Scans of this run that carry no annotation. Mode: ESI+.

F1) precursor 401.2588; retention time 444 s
peaks = {399.304: 100.0, 203.054: 19.6, 110.981: 17.9, 299.196: 17.9, 173.081: 16.0, 139.075: 15.1, 181.100: 14.9, 101.060: 14.6, 345.236: 14.6, 129.986: 14.3, 221.117: 14.3, 280.746: 14.3, 363.289: 14.3, 207.070: 13.5, 283.078: 13.2, 388.253: 13.0, 399.350: 13.0, 265.869: 12.7, 385.262: 12.4, 359.155: 12.1, 232.995: 11.8, 272.945: 11.8}

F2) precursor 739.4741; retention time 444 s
peaks = {381.240: 100.0, 382.240: 38.7, 383.241: 19.7, 556.124: 12.0, 298.921: 10.4, 422.893: 9.0, 243.947: 8.0, 401.266: 8.0, 451.117: 8.0, 303.171: 7.9, 521.305: 7.9, 365.135: 7.6, 393.261: 7.6, 630.792: 7.1, 733.581: 7.1, 390.897: 6.9, 608.118: 6.9, 405.202: 6.8, 226.947: 6.6, 490.349: 6.6, 527.069: 6.6, 737.385: 6.6}

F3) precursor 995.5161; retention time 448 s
peaks = {995.526: 100.0, 357.241: 18.3, 968.445: 17.3, 243.941: 16.7, 522.314: 16.3, 226.956: 16.0, 359.241: 15.7, 641.856: 15.7, 200.944: 15.1, 369.899: 14.7, 484.159: 14.7, 369.237: 14.4, 642.839: 14.4, 215.180: 13.5, 909.728: 13.1, 216.924: 12.8, 415.181: 12.5, 496.130: 12.5, 585.145: 12.2, 631.447: 12.2, 341.176: 11.9, 787.869: 11.9}

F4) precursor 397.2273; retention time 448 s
peaks = {271.122: 100.0, 133.090: 66.3, 179.139: 66.3, 162.135: 65.3, 227.132: 63.3, 145.066: 60.2, 146.986: 60.2, 135.116: 58.2, 113.096: 57.1, 146.032: 57.1, 147.121: 56.1, 107.085: 55.1, 153.052: 53.1, 243.040: 53.1, 231.076: 52.1, 327.217: 52.1, 158.074: 50.0, 150.051: 49.0, 181.124: 47.9, 242.281: 44.9, 327.185: 44.9, 341.178: 42.8}

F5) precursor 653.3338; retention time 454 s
peaks = {653.341: 100.0, 575.320: 38.2, 593.339: 25.0, 636.331: 18.4, 635.331: 17.4, 549.336: 16.6, 421.208: 15.1, 557.354: 13.9, 146.113: 12.7, 459.179: 11.9, 133.102: 11.7, 223.093: 11.7, 513.325: 11.7, 468.260: 11.5, 341.220: 11.2, 375.200: 11.2, 531.322: 11.0, 560.309: 10.8, 594.326: 10.8, 226.947: 10.6, 387.222: 10.6, 543.274: 10.6}

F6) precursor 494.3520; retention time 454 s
peaks = {322.342: 100.0, 340.349: 24.6, 242.984: 15.9, 280.119: 15.9, 323.352: 15.6, 492.524: 15.6, 357.000: 15.1, 339.223: 14.3, 219.063: 13.8, 477.335: 13.8, 208.064: 13.5, 421.164: 13.2, 287.097: 13.0, 343.765: 13.0, 451.303: 12.7, 155.013: 11.4, 322.004: 11.4, 395.236: 11.4, 420.335: 11.4, 142.024: 11.1, 153.161: 11.1, 251.193: 11.1}

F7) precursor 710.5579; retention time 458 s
peaks = {355.224: 100.0, 379.222: 58.4, 378.335: 55.3, 356.228: 36.9, 260.947: 22.7, 379.324: 17.2, 266.928: 14.5, 353.261: 12.7, 379.345: 11.7, 184.064: 11.1, 649.457: 10.9, 356.335: 10.5, 357.260: 10.5, 359.244: 10.4, 464.247: 10.4, 356.911: 10.2, 281.283: 10.0, 168.941: 9.8, 394.051: 9.8, 239.951: 9.6, 213.046: 9.4, 222.086: 9.4}

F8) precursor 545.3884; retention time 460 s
peaks = {216.938: 100.0, 159.971: 93.6, 395.834: 90.3, 309.115: 83.9, 386.991: 80.6, 407.279: 80.6, 377.981: 77.4, 487.317: 75.8, 543.209: 71.0, 314.968: 62.9, 375.829: 62.9, 355.231: 61.3, 350.886: 59.7, 411.249: 58.1, 543.376: 58.1, 258.916: 53.2, 326.864: 51.6, 298.105: 50.0, 257.269: 48.4, 331.272: 46.8, 543.622: 45.2, 543.460: 43.5}

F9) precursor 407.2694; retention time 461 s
peaks = {407.275: 100.0, 251.117: 25.3, 153.126: 19.9, 295.145: 18.9, 315.261: 18.1, 179.139: 16.0, 281.170: 15.7, 149.019: 14.9, 154.133: 14.1, 255.978: 13.6, 132.098: 13.3, 350.193: 13.0, 181.153: 12.8, 207.815: 12.8, 150.129: 12.0, 367.133: 11.4, 388.198: 11.4, 167.101: 11.2, 133.104: 10.9, 175.153: 10.9, 205.158: 10.9, 262.034: 10.9}

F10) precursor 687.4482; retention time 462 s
peaks = {355.223: 100.0, 356.229: 39.0, 460.284: 11.1, 228.954: 9.2, 265.963: 8.9, 225.929: 8.7, 421.245: 8.1, 263.189: 7.8, 353.209: 7.8, 209.116: 7.7, 573.819: 7.7, 264.932: 7.4, 177.092: 7.1, 281.096: 7.1, 401.265: 7.1, 273.145: 6.8, 486.882: 6.6, 184.101: 6.5, 298.920: 6.5, 350.886: 6.5, 442.857: 6.5, 534.869: 6.5}

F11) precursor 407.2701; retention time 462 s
peaks = {407.275: 100.0, 295.148: 39.1, 281.176: 27.5, 349.270: 19.7, 149.097: 15.9, 242.925: 15.9, 296.152: 15.6, 235.190: 15.4, 169.045: 14.6, 172.953: 14.3, 219.139: 14.0, 62.923: 13.5, 184.068: 12.9, 277.176: 12.4, 209.151: 11.9, 145.098: 11.3, 322.129: 10.8, 276.225: 10.5, 210.110: 10.2, 299.288: 10.2, 297.144: 9.4, 299.092: 7.8}

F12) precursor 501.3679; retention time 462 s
peaks = {501.375: 100.0, 435.289: 19.8, 158.970: 16.8, 319.221: 16.8, 295.103: 15.8, 324.139: 15.1, 437.205: 15.1, 473.247: 14.1, 353.261: 13.8, 330.367: 13.4, 437.159: 13.4, 235.129: 12.8, 383.179: 12.8, 471.310: 12.8, 172.940: 12.4, 226.950: 12.4, 347.261: 12.4, 472.317: 11.7, 445.340: 11.4, 327.213: 11.1, 315.127: 10.7, 431.163: 10.4}

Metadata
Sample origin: Acropora yongei
MS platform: maXis
This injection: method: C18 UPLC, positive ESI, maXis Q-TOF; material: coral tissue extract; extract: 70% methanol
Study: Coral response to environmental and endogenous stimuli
